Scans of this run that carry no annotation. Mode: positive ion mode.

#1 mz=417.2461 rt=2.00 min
1. 86.097 | 36.5
2. 116.071 | 10.7
3. 156.114 | 14.9
4. 158.093 | 24.5
5. 173.130 | 12.8
6. 175.119 | 52.9
7. 197.128 | 9.2
8. 225.124 | 11.6
9. 271.176 | 21.8
10. 417.245 | 100.0

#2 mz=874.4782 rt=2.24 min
1. 155.082 | 11.8
2. 252.135 | 9.3
3. 349.187 | 7.2
4. 380.231 | 10.2
5. 477.282 | 16.8
6. 478.284 | 5.7
7. 623.352 | 7.9
8. 631.356 | 12.6
9. 720.403 | 14.7
10. 874.476 | 100.0

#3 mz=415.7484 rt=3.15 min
1. 70.066 | 15.7
2. 197.104 | 19.8
3. 199.142 | 6.0
4. 213.125 | 13.6
5. 214.130 | 50.1
6. 215.133 | 5.1
7. 299.219 | 28.7
8. 300.221 | 5.8
9. 327.214 | 100.0
10. 328.217 | 21.2

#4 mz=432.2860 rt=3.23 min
1. 119.051 | 5.7
2. 120.083 | 13.8
3. 136.078 | 100.0
4. 137.080 | 8.0
5. 166.088 | 26.1
6. 192.105 | 57.1
7. 193.108 | 8.8
8. 202.089 | 10.0
9. 237.126 | 23.8
10. 267.137 | 15.1

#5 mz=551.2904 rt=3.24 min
1. 70.067 | 13.1
2. 183.151 | 10.5
3. 203.106 | 9.1
4. 266.117 | 100.0
5. 267.121 | 16.6
6. 286.179 | 9.7
7. 335.176 | 30.7
8. 363.171 | 26.0
9. 383.233 | 13.3
10. 448.262 | 11.7

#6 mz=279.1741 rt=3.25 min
1. 86.098 | 28.7
2. 87.102 | 2.2
3. 103.056 | 11.5
4. 110.072 | 1.4
5. 120.083 | 100.0
6. 121.087 | 8.2
7. 131.052 | 2.5
8. 149.062 | 1.5
9. 166.089 | 8.6
10. 167.092 | 1.8

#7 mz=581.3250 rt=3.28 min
1. 70.066 | 15.7
2. 214.131 | 17.8
3. 247.167 | 13.1
4. 261.164 | 39.0
5. 279.135 | 100.0
6. 280.138 | 16.6
7. 309.690 | 35.8
8. 310.192 | 17.4
9. 327.215 | 35.9
10. 358.217 | 14.5

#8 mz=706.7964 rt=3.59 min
1. 86.098 | 97.6
2. 120.082 | 77.7
3. 136.077 | 85.4
4. 155.083 | 75.3
5. 185.092 | 78.4
6. 203.104 | 100.0
7. 350.207 | 97.4
8. 378.089 | 95.0
9. 429.269 | 71.3
10. 592.228 | 75.0

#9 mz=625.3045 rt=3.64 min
1. 136.077 | 5.5
2. 279.134 | 5.2
3. 310.211 | 3.0
4. 413.979 | 2.9
5. 415.975 | 3.2
6. 477.993 | 3.6
7. 540.004 | 11.8
8. 558.015 | 3.3
9. 622.029 | 100.0
10. 623.031 | 24.7

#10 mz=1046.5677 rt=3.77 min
1. 438.235 | 21.9
2. 535.288 | 50.0
3. 536.291 | 13.7
4. 609.340 | 11.3
5. 632.340 | 39.5
6. 633.343 | 14.1
7. 729.393 | 100.0
8. 730.396 | 39.0
9. 876.461 | 12.2
10. 1046.567 | 77.8

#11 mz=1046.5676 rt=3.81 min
1. 438.236 | 20.7
2. 535.288 | 47.8
3. 536.291 | 15.1
4. 609.340 | 11.0
5. 632.341 | 37.7
6. 633.344 | 13.6
7. 729.394 | 100.0
8. 730.397 | 43.0
9. 876.462 | 12.3
10. 1046.568 | 84.3

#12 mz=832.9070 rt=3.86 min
1. 136.077 | 9.7
2. 227.106 | 15.8
3. 229.156 | 100.0
4. 230.161 | 17.2
5. 244.132 | 8.8
6. 339.204 | 7.8
7. 355.163 | 38.9
8. 356.168 | 8.8
9. 389.185 | 7.7
10. 583.311 | 28.8

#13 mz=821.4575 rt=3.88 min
1. 213.125 | 14.2
2. 310.178 | 40.3
3. 311.181 | 7.5
4. 407.230 | 47.4
5. 408.233 | 11.6
6. 504.283 | 100.0
7. 505.286 | 31.0
8. 512.288 | 7.6
9. 651.350 | 10.3
10. 821.457 | 11.5

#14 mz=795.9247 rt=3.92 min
1. 212.141 | 8.7
2. 229.155 | 56.9
3. 230.159 | 9.6
4. 263.139 | 100.0
5. 264.144 | 17.6
6. 323.172 | 30.7
7. 455.178 | 9.5
8. 474.249 | 9.2
9. 585.304 | 52.4
10. 586.307 | 18.3

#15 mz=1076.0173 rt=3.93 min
1. 198.124 | 10.1
2. 226.119 | 89.6
3. 227.121 | 11.3
4. 341.183 | 100.0
5. 342.186 | 17.2
6. 355.162 | 13.2
7. 389.182 | 9.0
8. 504.247 | 12.6
9. 886.372 | 8.7
10. 1068.536 | 9.5

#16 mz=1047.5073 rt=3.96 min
1. 226.119 | 46.9
2. 244.130 | 100.0
3. 245.134 | 12.5
4. 279.134 | 93.8
5. 280.138 | 16.3
6. 355.162 | 17.1
7. 389.182 | 22.9
8. 504.246 | 42.8
9. 505.251 | 13.0
10. 862.411 | 16.1

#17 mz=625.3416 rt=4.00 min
1. 120.081 | 10.2
2. 195.113 | 6.5
3. 226.119 | 4.9
4. 338.202 | 7.0
5. 386.727 | 7.9
6. 477.989 | 6.8
7. 540.006 | 15.2
8. 558.017 | 4.8
9. 622.029 | 100.0
10. 623.032 | 28.5

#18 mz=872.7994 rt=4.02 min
1. 70.066 | 7.7
2. 126.055 | 7.3
3. 279.134 | 100.0
4. 280.138 | 17.1
5. 331.176 | 8.6
6. 430.245 | 9.7
7. 458.240 | 15.9
8. 594.657 | 7.7
9. 662.367 | 7.7
10. 843.461 | 8.9

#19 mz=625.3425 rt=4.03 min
1. 116.071 | 2.4
2. 120.081 | 4.4
3. 393.968 | 3.0
4. 455.985 | 2.4
5. 475.990 | 2.9
6. 477.989 | 4.9
7. 540.007 | 13.3
8. 558.017 | 4.7
9. 622.029 | 100.0
10. 623.032 | 25.3

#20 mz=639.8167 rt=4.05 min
1. 70.066 | 14.5
2. 136.077 | 16.5
3. 233.130 | 14.1
4. 263.139 | 100.0
5. 264.143 | 11.8
6. 323.171 | 14.1
7. 333.064 | 92.5
8. 334.067 | 13.2
9. 505.314 | 11.3
10. 533.309 | 17.5

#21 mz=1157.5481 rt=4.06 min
1. 226.120 | 41.4
2. 279.135 | 100.0
3. 280.137 | 15.7
4. 389.186 | 12.1
5. 504.246 | 66.0
6. 505.248 | 18.6
7. 667.311 | 8.9
8. 886.370 | 7.9
9. 1082.494 | 17.5
10. 1083.492 | 13.9

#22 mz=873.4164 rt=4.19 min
1. 86.097 | 18.2
2. 279.134 | 18.9
3. 388.099 | 61.8
4. 473.186 | 30.7
5. 501.183 | 78.1
6. 502.184 | 17.5
7. 572.221 | 100.0
8. 573.223 | 28.5
9. 643.257 | 55.7
10. 644.259 | 19.5

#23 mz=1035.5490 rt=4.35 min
1. 323.172 | 25.2
2. 376.187 | 66.5
3. 473.241 | 100.0
4. 474.243 | 24.5
5. 570.293 | 44.2
6. 653.356 | 25.9
7. 667.349 | 67.8
8. 668.345 | 35.1
9. 861.450 | 97.4
10. 862.455 | 40.3

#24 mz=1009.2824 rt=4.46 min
1. 70.065 | 14.4
2. 126.057 | 17.6
3. 129.102 | 36.9
4. 136.076 | 15.2
5. 155.082 | 13.5
6. 279.135 | 100.0
7. 575.296 | 11.6
8. 850.451 | 11.7
9. 940.512 | 18.2
10. 941.518 | 13.0

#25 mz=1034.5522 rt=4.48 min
1. 86.099 | 8.5
2. 215.139 | 100.0
3. 216.144 | 8.3
4. 244.129 | 7.8
5. 456.249 | 13.7
6. 569.328 | 8.2
7. 926.979 | 10.0
8. 927.486 | 15.6
9. 927.987 | 7.1
10. 1034.549 | 23.0

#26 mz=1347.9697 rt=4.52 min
1. 438.236 | 41.1
2. 535.290 | 52.7
3. 536.293 | 23.8
4. 614.327 | 21.7
5. 632.341 | 36.8
6. 729.393 | 100.0
7. 730.396 | 50.5
8. 1016.034 | 25.6
9. 1079.573 | 19.3
10. 1080.078 | 27.4

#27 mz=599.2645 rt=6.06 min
1. 142.939 | 14.5
2. 181.082 | 1.4
3. 285.193 | 1.7
4. 311.127 | 100.0
5. 312.130 | 15.6
6. 313.125 | 11.9
7. 329.135 | 3.8
8. 476.801 | 1.4
9. 599.266 | 6.5

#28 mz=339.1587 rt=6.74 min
1. 109.077 | 7.5
2. 142.939 | 100.0
3. 144.936 | 15.8
4. 262.254 | 5.6
5. 319.311 | 8.2
6. 339.158 | 45.7

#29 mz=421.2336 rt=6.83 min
1. 146.983 | 37.5
2. 203.045 | 11.1
3. 221.055 | 31.6
4. 222.059 | 5.2
5. 321.143 | 59.3
6. 322.149 | 6.6
7. 322.311 | 43.6
8. 359.190 | 3.5
9. 419.184 | 62.8
10. 421.232 | 100.0

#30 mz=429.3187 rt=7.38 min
1. 85.029 | 4.8
2. 184.074 | 1.5
3. 311.293 | 23.2
4. 312.301 | 2.6
5. 324.327 | 41.7
6. 325.330 | 7.8
7. 355.216 | 2.5
8. 369.299 | 1.8
9. 373.227 | 2.9
10. 429.320 | 100.0

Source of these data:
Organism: Homo sapiens
Instrument: maXis
Study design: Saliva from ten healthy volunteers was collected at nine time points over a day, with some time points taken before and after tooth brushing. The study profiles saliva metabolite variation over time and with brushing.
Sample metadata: time: time point 3; material: saliva; extract: methanol
Dataset: SEED - Saliva Metabolomics
Keywords: SEED, Saliva
